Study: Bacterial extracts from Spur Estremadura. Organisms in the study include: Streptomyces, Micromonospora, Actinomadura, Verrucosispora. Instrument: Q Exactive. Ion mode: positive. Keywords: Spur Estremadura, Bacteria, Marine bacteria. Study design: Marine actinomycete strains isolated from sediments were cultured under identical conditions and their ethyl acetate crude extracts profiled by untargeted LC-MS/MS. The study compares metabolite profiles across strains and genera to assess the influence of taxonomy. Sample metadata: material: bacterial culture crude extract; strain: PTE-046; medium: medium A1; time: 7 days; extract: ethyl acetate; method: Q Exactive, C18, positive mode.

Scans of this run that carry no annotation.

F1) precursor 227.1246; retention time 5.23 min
mz: [86.061, 86.097, 90.977, 114.055, 114.956, 117.980, 153.091, 158.964, 161.969, 162.926, 162.972, 163.002, 185.128, 191.142, 199.143, 209.153, 227.124]
intensity: [4, 5, 100, 1, 2, 2, 2, 11, 3, 1, 1, 2, 2, 1, 1, 48, 78]

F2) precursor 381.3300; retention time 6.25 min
mz: [77.049, 77.056, 77.061, 77.065, 77.069, 89.886, 129.048, 131.028, 145.043, 203.078, 258.034, 308.218, 308.259, 347.287, 363.319, 365.298, 381.329]
intensity: [1, 2, 2, 2, 1, 1, 13, 2, 17, 1, 1, 4, 3, 2, 7, 3, 100]

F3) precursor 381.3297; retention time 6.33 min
mz: [95.017, 129.048, 131.027, 134.876, 145.043, 147.021, 209.871, 274.889, 347.288, 363.320, 365.297, 381.329]
intensity: [1, 11, 2, 1, 15, 1, 1, 1, 2, 7, 5, 100]

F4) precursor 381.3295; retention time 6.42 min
mz: [77.070, 77.077, 113.017, 129.048, 131.028, 145.043, 147.022, 308.275, 308.969, 345.271, 347.288, 363.319, 365.298, 381.329]
intensity: [1, 1, 1, 13, 2, 17, 1, 1, 1, 1, 2, 6, 4, 100]

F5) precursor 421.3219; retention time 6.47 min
mz: [77.067, 85.102, 86.105, 87.108, 90.977, 127.148, 128.152, 149.023, 150.027, 151.028, 167.034, 168.037, 169.039, 170.901, 308.264, 308.294, 376.202, 391.482]
intensity: [1, 58, 26, 3, 1, 3, 2, 100, 83, 39, 4, 3, 2, 1, 2, 3, 1, 1]

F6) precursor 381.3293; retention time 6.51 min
mz: [95.016, 113.017, 129.048, 131.027, 145.043, 147.022, 345.272, 347.288, 363.319, 365.297, 381.329]
intensity: [1, 1, 13, 3, 16, 1, 1, 3, 7, 4, 100]

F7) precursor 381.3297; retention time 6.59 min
mz: [77.006, 86.874, 95.016, 113.017, 129.048, 131.027, 145.043, 147.021, 340.356, 345.274, 347.288, 361.301, 363.319, 365.297, 381.329]
intensity: [1, 1, 1, 1, 12, 2, 16, 1, 1, 1, 2, 1, 7, 4, 100]

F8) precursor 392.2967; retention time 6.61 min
mz: [77.062, 77.070, 149.023, 150.027, 285.221, 307.183, 308.211, 308.244, 308.274, 392.297]
intensity: [3, 3, 12, 8, 15, 3, 3, 5, 5, 100]

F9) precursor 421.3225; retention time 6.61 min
mz: [77.067, 80.949, 85.102, 86.105, 87.108, 90.977, 127.148, 130.086, 149.023, 150.027, 151.028, 158.964, 167.034, 168.037, 308.247, 308.277, 308.307, 375.165]
intensity: [2, 3, 51, 21, 2, 4, 3, 3, 100, 84, 41, 2, 3, 3, 3, 3, 2, 4]

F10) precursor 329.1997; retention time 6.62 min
mz: [77.064, 77.068, 90.012, 98.985, 116.996, 133.089, 148.112, 174.992, 176.990, 212.084, 224.083, 252.997, 264.874, 270.728, 284.141, 308.237, 308.267, 308.295]
intensity: [2, 2, 3, 100, 2, 2, 32, 11, 5, 7, 84, 2, 3, 2, 12, 2, 3, 2]

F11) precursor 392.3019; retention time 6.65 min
mz: [77.067, 121.106, 149.023, 150.027, 285.223, 308.197, 308.234, 308.264, 308.294, 321.052, 392.296]
intensity: [10, 5, 21, 14, 11, 8, 9, 13, 11, 5, 100]

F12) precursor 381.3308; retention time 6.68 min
mz: [113.017, 129.048, 131.027, 145.043, 147.022, 160.990, 302.219, 340.357, 347.288, 363.319, 365.298, 381.329]
intensity: [1, 10, 2, 15, 1, 1, 2, 2, 3, 6, 3, 100]

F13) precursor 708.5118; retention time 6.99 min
mz: [77.053, 77.057, 78.914, 193.904, 308.169, 308.206, 308.237, 308.317, 327.076, 383.139, 417.066, 439.203, 495.265, 551.328, 607.390, 663.453, 699.555]
intensity: [7, 7, 4, 4, 8, 10, 11, 4, 9, 30, 5, 48, 100, 62, 52, 46, 4]

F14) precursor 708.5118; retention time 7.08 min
mz: [100.006, 131.913, 139.996, 327.078, 383.140, 439.203, 495.266, 551.328, 607.390, 663.453]
intensity: [2, 2, 2, 10, 25, 47, 100, 52, 53, 49]

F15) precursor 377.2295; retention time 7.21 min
mz: [77.048, 77.052, 77.055, 78.057, 100.076, 114.990, 116.028, 154.871, 156.138, 273.168, 308.170, 308.203, 308.232]
intensity: [5, 7, 4, 3, 12, 3, 3, 3, 100, 3, 5, 10, 6]

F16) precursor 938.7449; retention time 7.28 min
mz: [85.102, 99.117, 141.164, 149.023, 167.034, 307.190, 447.347]
intensity: [12, 1, 3, 100, 25, 3, 3]

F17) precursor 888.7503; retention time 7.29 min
mz: [81.071, 85.102, 109.065, 127.075, 127.148, 141.164, 149.023, 155.070, 167.034, 189.015, 281.211, 307.191, 425.360, 441.300, 442.302, 447.350, 469.327, 470.331]
intensity: [4, 25, 2, 3, 5, 2, 100, 18, 21, 1, 8, 4, 3, 6, 7, 2, 9, 10]

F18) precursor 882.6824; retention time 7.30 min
mz: [85.102, 99.117, 127.112, 127.148, 141.164, 149.023, 167.034, 195.847, 206.012, 293.174, 307.190, 399.040, 419.316, 447.346]
intensity: [16, 2, 2, 3, 1, 100, 22, 1, 1, 2, 2, 1, 2, 2]

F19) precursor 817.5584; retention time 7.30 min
mz: [171.005, 189.016, 245.079, 329.172, 371.219, 469.329]
intensity: [4, 6, 2, 12, 58, 100]

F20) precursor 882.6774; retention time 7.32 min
mz: [77.053, 85.102, 127.112, 127.149, 141.164, 149.023, 167.034, 275.163, 307.191, 308.195, 308.223, 419.315, 558.865, 845.965]
intensity: [1, 19, 2, 2, 2, 100, 18, 1, 2, 1, 2, 1, 1, 1]

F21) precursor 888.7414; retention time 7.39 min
mz: [81.070, 85.102, 99.117, 109.065, 127.076, 127.148, 149.023, 155.070, 167.034, 173.081, 281.211, 307.189, 380.770, 425.363, 441.296, 442.300, 469.328, 470.332]
intensity: [5, 26, 3, 2, 3, 4, 100, 25, 21, 2, 9, 3, 2, 3, 4, 5, 4, 6]

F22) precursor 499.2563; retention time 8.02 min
mz: [80.948, 82.945, 90.977, 114.099, 158.963, 226.952, 308.192, 308.221, 308.250, 308.279, 315.156, 404.930, 439.280, 441.297]
intensity: [100, 7, 14, 3, 14, 12, 4, 6, 5, 4, 7, 3, 5, 97]

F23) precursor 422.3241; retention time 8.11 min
mz: [85.102, 86.105, 87.108, 91.919, 113.097, 127.148, 128.152, 129.155, 149.023, 150.027, 151.028, 152.031, 167.034, 168.037, 169.038, 170.042, 295.181, 415.338]
intensity: [94, 57, 8, 1, 2, 5, 4, 2, 100, 100, 91, 30, 6, 8, 10, 3, 2, 1]

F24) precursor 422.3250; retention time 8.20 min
mz: [85.102, 86.105, 87.108, 127.148, 128.152, 129.155, 149.023, 150.027, 151.028, 152.031, 167.034, 168.037, 169.039, 170.042, 296.184]
intensity: [81, 49, 10, 3, 4, 1, 85, 100, 90, 33, 4, 6, 7, 2, 1]

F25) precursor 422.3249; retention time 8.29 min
mz: [85.102, 86.105, 87.108, 121.028, 127.148, 128.152, 129.155, 149.023, 150.027, 151.028, 152.031, 167.034, 168.037, 169.039, 170.041, 296.182]
intensity: [72, 41, 7, 1, 3, 3, 1, 85, 100, 96, 32, 2, 3, 4, 1, 1]

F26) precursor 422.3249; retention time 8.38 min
mz: [85.102, 86.105, 87.108, 121.029, 127.148, 128.151, 149.023, 150.027, 151.028, 152.031, 167.034, 168.037, 169.038]
intensity: [56, 33, 6, 1, 3, 2, 86, 100, 94, 33, 2, 2, 3]

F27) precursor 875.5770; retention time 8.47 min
mz: [91.919, 107.102, 441.298, 442.301, 443.303, 455.311, 456.317, 457.269, 457.315]
intensity: [7, 3, 14, 21, 12, 17, 31, 100, 9]

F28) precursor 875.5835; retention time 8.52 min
mz: [108.141, 441.298, 442.300, 443.304, 455.312, 456.315, 457.269, 457.320, 502.702, 597.173, 601.961, 835.073]
intensity: [4, 20, 25, 14, 14, 28, 100, 10, 4, 4, 4, 4]

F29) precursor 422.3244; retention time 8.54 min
mz: [85.102, 86.105, 87.108, 113.097, 121.028, 122.032, 127.149, 128.152, 149.023, 150.027, 151.028, 152.031, 167.034, 168.037, 169.039]
intensity: [25, 15, 3, 1, 1, 1, 1, 1, 84, 100, 94, 33, 1, 2, 2]

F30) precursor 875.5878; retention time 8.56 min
mz: [87.918, 88.980, 91.926, 93.068, 209.959, 223.014, 224.183, 288.073, 441.297, 442.302, 443.305, 455.314, 456.316, 457.269, 457.321]
intensity: [3, 3, 5, 4, 4, 3, 4, 3, 29, 43, 24, 32, 56, 100, 16]

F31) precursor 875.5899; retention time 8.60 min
mz: [91.920, 100.898, 323.688, 441.296, 442.300, 443.305, 455.313, 456.317, 457.270, 457.321, 532.154, 653.590]
intensity: [6, 4, 5, 59, 90, 44, 58, 100, 92, 46, 6, 5]

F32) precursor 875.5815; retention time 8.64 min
mz: [77.049, 77.053, 86.954, 308.178, 308.207, 308.236, 315.153, 441.298, 442.301, 443.303, 455.312, 456.316, 457.270, 457.320, 769.471]
intensity: [7, 6, 4, 7, 10, 9, 5, 49, 70, 48, 54, 100, 75, 42, 5]

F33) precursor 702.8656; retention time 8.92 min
mz: [80.948, 89.061, 90.977, 95.086, 109.878, 158.964, 216.923, 226.951, 226.972, 294.940, 362.927, 430.916, 452.726, 656.799]
intensity: [7, 5, 43, 4, 3, 43, 8, 100, 7, 5, 22, 7, 4, 5]
